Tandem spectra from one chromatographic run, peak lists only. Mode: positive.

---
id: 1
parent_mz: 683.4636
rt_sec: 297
mz_values: [353.2277, 354.2306, 371.2273, 372.2289, 387.2051]
intensity_values: [999, 178, 118, 35, 49]

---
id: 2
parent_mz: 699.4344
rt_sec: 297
mz_values: [287.1177, 353.2242, 365.1334, 367.2081, 369.1937, 370.1974, 387.2039, 388.2069, 699.4311]
intensity_values: [41, 49, 32, 72, 443, 62, 999, 209, 97]

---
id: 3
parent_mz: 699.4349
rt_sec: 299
mz_values: [287.1150, 353.2291, 367.2074, 369.1929, 370.1970, 371.2231, 387.2039, 388.2101, 389.2107, 699.4365]
intensity_values: [35, 137, 115, 653, 105, 30, 999, 137, 37, 143]

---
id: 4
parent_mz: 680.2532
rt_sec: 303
mz_values: [337.1023, 338.1059, 353.2313, 365.1353, 366.1365, 367.1405]
intensity_values: [648, 109, 34, 999, 253, 54]

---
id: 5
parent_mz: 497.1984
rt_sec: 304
mz_values: [93.0785, 105.0707, 117.0676, 119.0820, 133.1196, 154.9304, 175.1085, 219.2247, 229.1553, 259.0895, 261.1068, 263.1586, 285.1341, 287.1178, 317.1304, 345.1034, 377.1614, 378.1685, 385.1867, 413.2248, 437.1790, 497.1957]
intensity_values: [148, 106, 162, 99, 109, 99, 258, 101, 102, 243, 999, 134, 194, 102, 239, 101, 156, 106, 118, 98, 436, 466]

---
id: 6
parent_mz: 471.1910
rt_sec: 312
mz_values: [125.0960, 147.0791, 151.1398, 209.0466, 210.1259, 227.0581, 227.1330, 233.0770, 239.0718, 245.0675, 246.0695, 259.0886, 261.1082, 263.0783, 265.0835, 281.0935, 283.0842, 301.0931, 302.0917, 319.1068, 320.1099, 471.1910]
intensity_values: [69, 68, 63, 63, 72, 484, 65, 164, 58, 999, 155, 67, 362, 715, 77, 205, 206, 544, 101, 335, 101, 511]

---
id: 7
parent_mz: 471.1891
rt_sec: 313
mz_values: [189.0461, 207.1372, 209.0506, 211.0881, 215.0212, 221.1278, 227.0560, 233.0778, 235.1308, 245.0684, 246.0695, 259.0782, 261.1097, 263.0762, 264.0824, 281.0788, 283.0820, 301.0934, 319.1039, 320.1066, 469.2633, 471.1844]
intensity_values: [83, 69, 88, 55, 56, 61, 553, 141, 57, 960, 104, 92, 227, 999, 130, 63, 234, 687, 262, 71, 63, 559]

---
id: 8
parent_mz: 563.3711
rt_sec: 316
mz_values: [116.0767, 139.1111, 170.9996, 184.1384, 235.1098, 251.1293, 281.1356, 283.0827, 285.1103, 337.1056, 338.1010, 351.2090, 353.1790, 355.2026, 365.1318, 424.2340, 465.1436, 471.1065, 498.8429, 547.2682, 561.3430, 563.3730]
intensity_values: [23, 43, 24, 29, 25, 38, 29, 31, 27, 135, 27, 32, 24, 29, 25, 28, 24, 24, 25, 25, 118, 999]

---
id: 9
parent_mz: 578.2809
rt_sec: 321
mz_values: [95.0478, 135.0840, 143.0768, 174.1026, 201.1277, 202.1279, 208.0968, 261.1080, 262.1119, 263.1626, 265.1872, 267.1556, 273.0990, 319.2313, 337.1019, 338.1060, 351.2108, 365.1364, 366.1349, 367.1745, 522.1964, 576.3205]
intensity_values: [209, 105, 135, 106, 298, 178, 115, 440, 179, 130, 140, 120, 180, 121, 999, 605, 115, 327, 354, 113, 106, 158]

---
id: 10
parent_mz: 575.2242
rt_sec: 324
mz_values: [137.0906, 172.0775, 201.1307, 261.1085, 262.1113, 264.1502, 321.1720, 322.1734, 335.1815, 337.1035, 338.1081, 363.2089, 365.1321, 366.1424, 427.1684, 444.7106, 521.3073, 573.2890]
intensity_values: [31, 33, 43, 575, 51, 35, 33, 35, 43, 999, 211, 36, 467, 115, 34, 34, 31, 87]

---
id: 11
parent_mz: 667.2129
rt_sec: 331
mz_values: [185.1333, 227.1441, 335.1801, 337.1032, 338.1080, 353.0985, 354.1009, 549.2356, 609.2451]
intensity_values: [31, 79, 32, 398, 79, 999, 165, 50, 45]

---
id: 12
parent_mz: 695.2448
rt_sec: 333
mz_values: [161.0925, 337.1037, 337.2068, 353.0987, 353.2151, 354.1048, 365.1333, 366.1374, 367.1371]
intensity_values: [32, 67, 30, 999, 31, 182, 893, 166, 35]

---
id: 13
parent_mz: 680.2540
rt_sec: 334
mz_values: [337.1046, 338.1057, 353.0974, 354.1006, 365.1350, 366.1408]
intensity_values: [578, 111, 287, 35, 999, 234]

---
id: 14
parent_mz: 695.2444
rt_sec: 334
mz_values: [165.0925, 173.1005, 175.1140, 228.1333, 337.1084, 353.0988, 354.1010, 357.1509, 365.1349, 366.1423, 367.1989, 381.1296, 381.1610, 391.0466, 411.1654, 425.7028, 446.2748, 526.7780, 528.1075, 537.2007, 555.2406, 676.3937]
intensity_values: [59, 53, 51, 52, 76, 917, 162, 53, 999, 366, 86, 53, 73, 53, 69, 65, 54, 52, 59, 59, 67, 54]

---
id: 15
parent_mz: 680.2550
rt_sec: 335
mz_values: [337.1031, 338.1070, 353.0971, 365.1346, 366.1395, 367.1321]
intensity_values: [559, 108, 55, 999, 258, 54]

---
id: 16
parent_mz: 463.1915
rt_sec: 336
mz_values: [133.1149, 181.0495, 181.0858, 183.0100, 201.1332, 209.1117, 218.0840, 228.1601, 233.0782, 235.0956, 249.0527, 259.1423, 266.0560, 275.0789, 286.0720, 289.1407, 306.1779, 326.1016, 330.0495, 347.1109, 351.1263, 463.1913]
intensity_values: [54, 39, 42, 62, 38, 47, 45, 39, 128, 48, 45, 55, 47, 41, 37, 44, 41, 40, 38, 250, 36, 999]

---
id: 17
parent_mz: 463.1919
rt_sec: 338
mz_values: [105.0517, 125.0975, 148.9922, 157.1011, 157.1216, 227.1317, 231.0534, 233.0804, 233.1558, 235.0933, 243.0832, 249.1089, 261.0987, 307.1930, 318.8492, 344.1751, 344.7115, 347.1064, 375.9783, 455.2165, 461.2917, 463.1928]
intensity_values: [67, 60, 70, 61, 64, 79, 66, 139, 80, 68, 180, 77, 62, 70, 64, 69, 72, 287, 67, 66, 69, 999]

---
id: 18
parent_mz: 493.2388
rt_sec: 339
mz_values: [127.1089, 131.0347, 133.0981, 149.0604, 149.0946, 153.1244, 155.1019, 165.0525, 199.0057, 207.1044, 211.0261, 215.0280, 249.1128, 281.1203, 285.0655, 285.1902, 335.2204, 387.2014, 394.0016, 491.2710, 491.2993, 493.2407]
intensity_values: [78, 60, 68, 111, 65, 67, 63, 69, 65, 56, 64, 61, 60, 71, 80, 56, 75, 58, 61, 63, 71, 999]

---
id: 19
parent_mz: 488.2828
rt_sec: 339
mz_values: [105.0314, 135.1177, 139.0895, 144.0963, 145.0990, 163.1108, 181.1250, 199.1527, 209.1122, 220.1768, 225.1449, 227.1286, 245.1395, 261.1056, 261.1421, 265.1528, 278.1822, 299.1593, 337.1072, 389.2287, 410.2324, 453.2497]
intensity_values: [83, 300, 83, 89, 81, 255, 112, 85, 82, 82, 124, 999, 301, 105, 79, 83, 97, 87, 83, 99, 79, 115]

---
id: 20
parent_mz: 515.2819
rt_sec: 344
mz_values: [95.0862, 143.0872, 177.1171, 188.0783, 209.0701, 217.0953, 261.1053, 267.1554, 269.1337, 270.1404, 271.1143, 271.1414, 275.1614, 277.1771, 289.1056, 295.1175, 353.1270, 389.1858, 414.1483, 444.2949]
intensity_values: [32, 55, 33, 31, 32, 31, 50, 61, 999, 149, 42, 44, 40, 149, 54, 41, 30, 33, 36, 31]

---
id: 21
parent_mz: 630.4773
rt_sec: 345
mz_values: [109.1032, 125.0800, 133.0879, 151.0766, 179.1031, 265.1578, 268.8271, 279.2394, 280.2386, 295.1979, 317.1437, 318.1402, 319.1899, 337.1039, 361.1530, 365.1388, 389.1766, 391.2101, 415.2564, 459.1531, 467.7988, 534.2778]
intensity_values: [177, 106, 185, 127, 118, 91, 101, 123, 136, 101, 146, 101, 113, 999, 94, 148, 88, 110, 137, 94, 90, 88]

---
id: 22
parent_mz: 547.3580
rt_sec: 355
mz_values: [97.1008, 107.0887, 143.1018, 150.0675, 153.0933, 171.0670, 189.1185, 227.1284, 233.0787, 235.1678, 245.1371, 254.0008, 261.1126, 275.1760, 288.1901, 293.2105, 307.1841, 337.1030, 338.1066, 359.2455, 387.2371, 545.3483]
intensity_values: [40, 44, 61, 47, 39, 45, 57, 36, 103, 38, 70, 35, 45, 36, 40, 54, 52, 999, 181, 49, 48, 87]

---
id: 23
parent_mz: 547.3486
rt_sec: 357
mz_values: [107.0834, 117.0690, 131.0831, 153.0908, 173.1280, 189.1088, 191.1081, 192.1454, 233.0760, 235.1141, 239.0809, 259.2051, 307.0922, 307.2180, 337.1025, 338.1047, 351.1838, 352.1525, 385.2115, 409.0557, 485.3167, 545.3488]
intensity_values: [58, 42, 82, 49, 48, 64, 42, 42, 76, 45, 41, 39, 139, 44, 999, 59, 41, 44, 41, 42, 47, 88]

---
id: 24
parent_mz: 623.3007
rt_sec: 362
mz_values: [209.0780, 209.1158, 214.1081, 249.1797, 252.0942, 263.0787, 267.1558, 292.1448, 307.0901, 307.1872, 307.2248, 308.2285, 337.0984, 365.1353, 385.1811, 414.2358, 415.2207, 431.2414, 435.1969, 436.1960, 621.3663, 623.3029]
intensity_values: [110, 125, 90, 155, 87, 105, 86, 105, 128, 236, 238, 238, 323, 165, 150, 122, 121, 88, 102, 143, 113, 999]

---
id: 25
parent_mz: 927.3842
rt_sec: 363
mz_values: [184.1188, 207.1128, 307.1880, 309.1469, 367.2245, 369.2079, 462.9540, 530.3680, 541.2623, 550.3048, 602.3133, 613.3023, 675.4332, 807.3446, 867.3674, 868.3660, 869.3524, 923.0141, 924.0097, 925.3740, 925.5469, 927.3817]
intensity_values: [52, 50, 51, 42, 54, 42, 43, 42, 43, 42, 43, 46, 44, 89, 166, 129, 49, 251, 140, 44, 45, 999]

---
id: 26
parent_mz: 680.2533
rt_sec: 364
mz_values: [217.0463, 243.0962, 337.1018, 338.1050, 365.1027, 365.1347, 366.1380, 367.1389, 369.0967, 438.1880, 677.4595]
intensity_values: [67, 31, 777, 162, 179, 999, 258, 63, 64, 33, 39]

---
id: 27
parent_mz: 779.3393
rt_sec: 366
mz_values: [227.1259, 365.0962, 365.1347, 366.0971, 437.1911, 438.1915, 439.1916, 776.3624]
intensity_values: [31, 33, 111, 40, 999, 264, 54, 36]

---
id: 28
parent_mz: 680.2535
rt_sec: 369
mz_values: [335.2208, 337.1015, 337.2311, 338.1050, 365.1353, 366.1361, 367.1429]
intensity_values: [66, 450, 37, 102, 999, 200, 46]

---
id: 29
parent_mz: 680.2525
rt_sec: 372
mz_values: [337.1031, 338.1078, 365.1341, 365.1956, 366.1379, 381.1303]
intensity_values: [498, 123, 999, 31, 239, 37]

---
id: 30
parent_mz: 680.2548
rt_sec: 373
mz_values: [337.1046, 338.1058, 365.1334, 366.1375, 367.1418, 381.1338]
intensity_values: [455, 120, 999, 214, 37, 50]

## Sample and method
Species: Homo sapiens
MS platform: maXis
Study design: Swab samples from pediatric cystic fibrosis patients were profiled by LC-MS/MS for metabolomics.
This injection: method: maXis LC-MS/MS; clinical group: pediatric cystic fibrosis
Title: Pediatric CF samples
MassIVE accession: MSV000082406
